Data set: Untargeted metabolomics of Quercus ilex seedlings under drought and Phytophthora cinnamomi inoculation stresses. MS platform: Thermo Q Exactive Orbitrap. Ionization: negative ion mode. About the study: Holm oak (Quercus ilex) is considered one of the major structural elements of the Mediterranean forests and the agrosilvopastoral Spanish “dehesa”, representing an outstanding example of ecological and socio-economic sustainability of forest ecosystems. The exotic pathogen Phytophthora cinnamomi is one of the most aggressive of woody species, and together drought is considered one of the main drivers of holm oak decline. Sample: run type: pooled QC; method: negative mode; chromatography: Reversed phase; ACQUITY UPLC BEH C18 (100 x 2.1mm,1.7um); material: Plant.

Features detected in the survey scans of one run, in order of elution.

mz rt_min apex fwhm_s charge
561.2910 7.30 7.9e5 12 1
579.1376 7.31 2.9e6 3 1
644.1863 7.31 1.1e6 3 1
551.2695 7.31 1.1e6 4 1
593.1534 7.31 6.1e6 3 1
461.2023 7.31 5.1e6 3 1
969.4174 7.31 2.8e6 3 1
167.1077 7.31 1.3e6 3 -
524.1978 7.32 2.8e6 3 1
573.1845 7.32 1.3e6 3 1
611.2698 7.32 1.2e6 3 1
339.0925 7.32 1.2e6 3 -
126.8041 7.32 1.0e6 3 -
293.0875 7.32 7.7e5 3 -
505.2079 7.33 2.2e6 3 1
643.1825 7.33 3.6e6 4 -
627.1661 7.33 2.1e6 4 -
407.3011 7.33 2.0e6 3 -
535.2192 7.33 1.5e6 3 1
473.2730 7.33 1.1e6 3 1
463.2191 7.33 1.0e6 3 -
405.2852 7.34 2.7e6 4 1
483.1865 7.34 1.5e6 3 1
531.2414 7.34 1.2e6 4 1
475.2882 7.34 1.0e6 3 1
535.2011 7.34 8.3e5 6 -
112.9814 7.34 3.1e6 11 -
243.1598 7.34 1.8e6 5 1
185.1181 7.34 1.0e6 3 -
481.1852 7.34 9.7e5 4 1
91.0036 7.35 6.1e6 143 -
333.1373 7.35 1.7e6 3 1
463.2543 7.35 1.1e6 5 1
101.0242 7.35 1.0e6 39 -
523.2175 7.35 8.1e5 9 -
597.2911 7.35 3.9e6 3 1
389.1812 7.35 9.0e5 3 1
469.2286 7.36 1.2e6 3 1
577.1598 7.36 1.0e6 4 1
233.0849 7.36 3.2e6 3 1
445.2070 7.36 3.2e6 4 1
627.1879 7.36 8.5e5 2 1
78.9589 7.37 2.0e6 5 -
543.1842 7.37 1.8e6 3 1
489.2340 7.37 1.4e6 4 1
621.2158 7.37 1.3e6 3 1
635.3253 7.37 1.2e6 4 -
567.2426 7.37 8.6e5 3 1
599.2126 7.37 1.5e6 3 1
551.2131 7.37 1.1e6 5 1
527.2490 7.37 8.3e5 3 1
223.0974 7.37 8.2e5 3 -
112.9818 7.38 3.1e6 15 -
535.2750 7.38 1.7e6 3 1
569.2231 7.38 9.4e5 3 1
461.2026 7.40 6.0e6 3 1
293.0875 7.40 2.7e6 3 1
577.2008 7.40 2.6e6 3 1
498.1828 7.40 1.4e6 3 -
545.1998 7.40 7.3e6 3 1
483.1998 7.40 5.4e6 3 1
579.1741 7.40 4.9e6 4 1
593.1534 7.40 3.5e6 4 -
510.2170 7.40 2.5e6 3 -
629.2044 7.40 1.8e6 3 1
613.2857 7.40 1.7e6 3 1
507.2470 7.40 1.3e6 3 -
524.1976 7.40 1.2e6 3 -
565.1591 7.41 1.6e6 3 1
153.0191 7.41 2.2e6 41 -
613.1873 7.41 1.3e6 3 1
489.2678 7.41 1.2e6 4 1
481.1707 7.42 1.1e6 3 1
421.2802 7.42 1.0e6 4 1
406.2886 7.42 9.7e5 5 -
643.2777 7.42 7.9e5 3 -
647.3276 7.42 4.4e6 2 1
575.2694 7.42 1.3e6 4 1
633.3484 7.43 5.7e6 3 1
373.1498 7.43 2.9e6 3 1
255.1598 7.43 1.3e6 3 1
405.2852 7.44 4.3e6 5 -
291.1211 7.44 2.2e6 3 1
119.0347 7.44 7.9e5 177 -
617.3170 7.44 1.7e6 6 1
473.2727 7.44 1.5e6 5 1
581.2597 7.44 1.3e6 3 1
685.3790 7.44 9.7e5 3 1
321.0926 7.45 6.9e6 3 1
445.2438 7.45 6.3e6 3 1
551.2491 7.45 4.4e6 3 1
513.2309 7.45 2.7e6 3 1
305.0767 7.45 1.8e6 3 1
393.2254 7.45 1.6e6 2 1
315.0758 7.45 1.3e6 3 1
597.2910 7.45 1.2e6 3 -
389.0801 7.45 1.2e6 3 1
441.1374 7.45 1.1e6 3 -
537.2336 7.45 2.5e6 3 1
509.2386 7.45 2.0e6 3 1
283.0949 7.45 1.6e6 3 1
565.2489 7.45 1.6e6 3 1
611.3063 7.45 1.1e6 3 -
297.0762 7.45 9.7e5 3 -
605.2215 7.45 8.2e5 3 1
655.3327 7.47 3.8e6 3 1
569.3535 7.47 3.3e6 8 1
479.1554 7.47 1.9e6 3 1
411.0692 7.47 1.7e6 3 1
637.3411 7.47 1.4e6 9 -
593.1296 7.47 1.2e6 3 1
505.2079 7.47 8.7e5 3 1
112.9820 7.48 2.4e6 1 -
507.2229 7.48 1.2e6 3 1
228.1602 7.48 1.0e6 3 1
130.9439 7.48 8.4e6 11 -
101.9336 7.49 1.9e6 12 -
117.9285 7.50 2.3e6 10 -
559.2752 7.51 2.3e6 4 1
101.0242 7.51 9.9e5 61 -
577.2859 7.52 4.6e6 5 1
267.1234 7.52 2.4e6 3 1
78.9589 7.52 2.3e6 9 -
459.2233 7.52 1.4e6 3 1
547.2389 7.52 1.1e6 3 1
645.2733 7.52 9.8e5 5 1
589.2106 7.52 2.8e6 4 1
611.3064 7.53 1.5e6 3 1
539.2492 7.54 1.6e6 4 1
795.2862 7.54 1.1e6 3 1
505.2288 7.54 5.5e6 3 1
483.2230 7.54 8.2e5 5 1
573.2159 7.54 7.8e5 3 1
405.2852 7.55 3.8e6 4 1
473.2727 7.55 1.2e6 4 -
569.2598 7.55 9.5e5 4 1
613.1916 7.55 4.0e6 3 1
749.1328 7.55 2.3e6 3 1
225.1129 7.55 2.2e6 3 1
755.1608 7.55 1.3e6 3 1
479.2130 7.55 1.1e6 3 1
501.1609 7.55 9.5e5 3 1
561.2157 7.57 5.1e6 3 1
599.2339 7.57 5.1e6 6 1
545.1999 7.57 1.2e6 3 1
667.2211 7.57 9.0e5 3 1
569.3536 7.57 3.3e6 4 1
447.2223 7.57 1.5e6 3 -
637.3411 7.57 1.2e6 4 1
513.2310 7.57 1.0e6 6 1
675.2283 7.58 8.1e5 3 1
130.9439 7.59 8.9e6 7 -
685.3797 7.59 8.9e5 3 1
267.1235 7.60 4.5e6 3 1
617.3169 7.60 1.9e6 7 1
469.2285 7.60 1.3e6 3 1
289.1055 7.60 8.2e5 3 -
461.2027 7.60 1.5e6 4 1
445.2439 7.61 2.8e6 9 -
567.2075 7.63 9.4e5 3 1
507.2437 7.63 4.1e6 6 1
509.1656 7.63 1.1e6 3 1
597.2545 7.63 7.7e5 3 1
509.2231 7.64 7.6e6 4 1
443.1530 7.64 5.2e6 3 1
635.1399 7.64 1.8e6 3 1
577.2108 7.64 1.7e6 3 1
537.2171 7.64 9.7e5 5 1
112.9816 7.65 3.1e6 8 -
575.2492 7.65 1.1e6 3 1
711.3954 7.65 8.5e5 3 1
569.2233 7.65 8.1e6 3 1
637.2108 7.65 1.9e6 3 1
443.2282 7.66 1.5e6 5 1
461.2389 7.67 1.6e6 4 1
563.2344 7.67 1.3e6 3 -
578.2893 7.67 8.8e5 5 -
301.1653 7.68 9.6e5 3 1
551.2486 7.68 7.8e5 3 1
577.2859 7.69 2.9e6 5 -
209.0816 7.69 2.0e6 4 1
613.1908 7.69 9.7e5 4 -
483.1863 7.69 4.4e6 3 1
112.9814 7.69 3.0e6 4 -
117.9285 7.69 2.4e6 3 -
447.2226 7.70 1.4e6 4 1
523.2386 7.70 1.7e6 3 1
755.1611 7.71 8.1e5 5 1
495.1869 7.72 3.4e6 3 1
315.1810 7.72 1.6e6 3 1
383.1682 7.72 1.2e6 3 1
537.2909 7.72 8.9e5 3 1
435.2237 7.72 8.5e5 3 1
491.2314 7.73 8.8e5 3 1
405.2853 7.73 5.1e6 3 1
473.2727 7.73 3.5e6 3 1
569.2232 7.74 4.3e6 4 1
637.2108 7.74 1.1e6 3 1
271.1549 7.74 9.2e5 3 1
269.1756 7.74 5.3e6 3 1
